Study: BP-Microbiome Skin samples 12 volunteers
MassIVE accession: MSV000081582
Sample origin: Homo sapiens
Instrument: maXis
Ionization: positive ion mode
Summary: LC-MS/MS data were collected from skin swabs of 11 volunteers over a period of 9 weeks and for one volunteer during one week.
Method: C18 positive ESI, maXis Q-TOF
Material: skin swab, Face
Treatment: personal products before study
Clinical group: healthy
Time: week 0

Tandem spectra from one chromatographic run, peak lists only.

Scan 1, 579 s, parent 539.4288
W below 15%	306.827 / 536.750 / 417.228 / 354.969 / 216.921 / 536.608 / 90.976 / 175.014 / 298.345 / 425.139 / 265.945 / 348.998 / 484.205 / 522.489 / 536.474 / 445.817 / 537.294 / 537.612 / 494.508 / 497.390 / 177.050 / 537.405 / 327.208 / 269.021 / 405.928
M 15-50%	231.118 / 247.988 / 259.130 / 537.257 / 156.992 / 301.181 / 107.968 / 238.121 / 402.312 / 272.114
S above 50% of base peak	539.435

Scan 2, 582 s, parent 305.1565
W below 15%	268.161 / 113.058 / 207.118 / 158.965 / 80.945 / 260.893 / 287.151 / 249.132 / 206.863 / 303.147 / 184.884
M 15-50%	90.976 / 120.001 / 286.232 / 247.087 / 261.005
S above 50% of base peak	305.156

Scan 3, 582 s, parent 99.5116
W below 15%	87.599
M 15-50%	80.936
S above 50% of base peak	99.510 / 97.898

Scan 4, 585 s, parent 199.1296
W below 15%	135.970 / 184.123 / 148.974 / 108.999
M 15-50%	137.968 / 175.975 / 155.975
S above 50% of base peak	199.130

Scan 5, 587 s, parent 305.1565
W below 15%	126.901 / 236.911
M 15-50%	113.062 / 249.141 / 146.943 / 196.880 / 303.130 / 90.976 / 112.901 / 258.983 / 137.092 / 303.174 / 282.913 / 158.968 / 222.161 / 263.010
S above 50% of base peak	305.155

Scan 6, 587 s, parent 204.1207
M 15-50%	87.043 / 145.957 / 161.969 / 180.016 / 122.070 / 159.001 / 176.994 / 188.088 / 198.960 / 179.975 / 184.990 / 163.964 / 113.986 / 130.085 / 134.966 / 161.078 / 186.114
S above 50% of base peak	204.123

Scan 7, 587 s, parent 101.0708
M 15-50%	84.081
S above 50% of base peak	101.070

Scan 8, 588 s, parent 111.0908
M 15-50%	110.051 / 110.074 / 111.060
S above 50% of base peak	111.091

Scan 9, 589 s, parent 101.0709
S above 50% of base peak	101.072

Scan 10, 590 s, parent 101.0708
M 15-50%	101.095 / 101.005
S above 50% of base peak	101.070

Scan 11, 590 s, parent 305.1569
W below 15%	280.903 / 155.139
M 15-50%	240.082 / 111.113 / 107.967 / 190.895 / 90.976 / 178.996 / 133.981 / 262.121 / 286.189 / 206.112 / 179.100 / 178.091 / 225.217 / 80.948
S above 50% of base peak	305.158

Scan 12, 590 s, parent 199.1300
W below 15%	181.088 / 148.977 / 160.108
M 15-50%	172.088 / 135.965 / 156.982 / 158.964 / 159.086
S above 50% of base peak	199.131

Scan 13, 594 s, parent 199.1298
M 15-50%	176.001 / 184.091 / 148.982 / 115.970 / 159.086
S above 50% of base peak	199.129

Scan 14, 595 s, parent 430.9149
W below 15%	405.248 / 135.118 / 362.928 / 380.277 / 227.954 / 296.994 / 429.206 / 82.012 / 194.078 / 429.220 / 201.148 / 251.050 / 343.089 / 327.179 / 315.174 / 383.786 / 107.961 / 183.065 / 294.939 / 408.271 / 327.230 / 227.155 / 184.898 / 410.346 / 253.076 / 271.154 / 208.161 / 412.354 / 177.179 / 200.132 / 364.276 / 209.995
M 15-50%	429.290 / 90.978
S above 50% of base peak	226.951 / 158.963

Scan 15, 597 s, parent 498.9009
W below 15%	254.111 / 179.974 / 386.860 / 271.072 / 295.956 / 497.319 / 400.781 / 191.165 / 252.043 / 308.888 / 90.976 / 419.240 / 496.229 / 431.916 / 496.384 / 358.035 / 363.934 / 388.854 / 362.245 / 294.945 / 364.929 / 182.097 / 242.800 / 363.866
M 15-50%	362.929 / 430.918 / 203.072 / 156.131 / 165.817
S above 50% of base peak	226.953 / 158.964

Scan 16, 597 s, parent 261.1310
W below 15%	164.122 / 244.128 / 145.108 / 186.100 / 204.122 / 230.269 / 204.074
M 15-50%	125.080 / 202.122 / 242.159 / 201.100 / 177.118 / 201.162 / 217.120 / 244.159 / 245.088 / 192.059 / 219.134 / 226.975 / 203.152 / 259.152
S above 50% of base peak	261.131

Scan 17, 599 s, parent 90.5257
W below 15%	87.003 / 89.003 / 74.933 / 85.041 / 81.023
S above 50% of base peak	88.022 / 79.017

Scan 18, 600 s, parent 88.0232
S above 50% of base peak	88.022 / 77.999

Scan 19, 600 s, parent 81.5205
M 15-50%	79.622
S above 50% of base peak	79.017

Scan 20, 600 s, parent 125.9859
W below 15%	85.011 / 103.951 / 89.938
M 15-50%	106.943 / 116.019 / 99.007 / 115.976 / 102.028 / 107.940 / 93.960 / 115.028 / 111.947
S above 50% of base peak	114.021 / 106.995 / 84.960 / 97.029
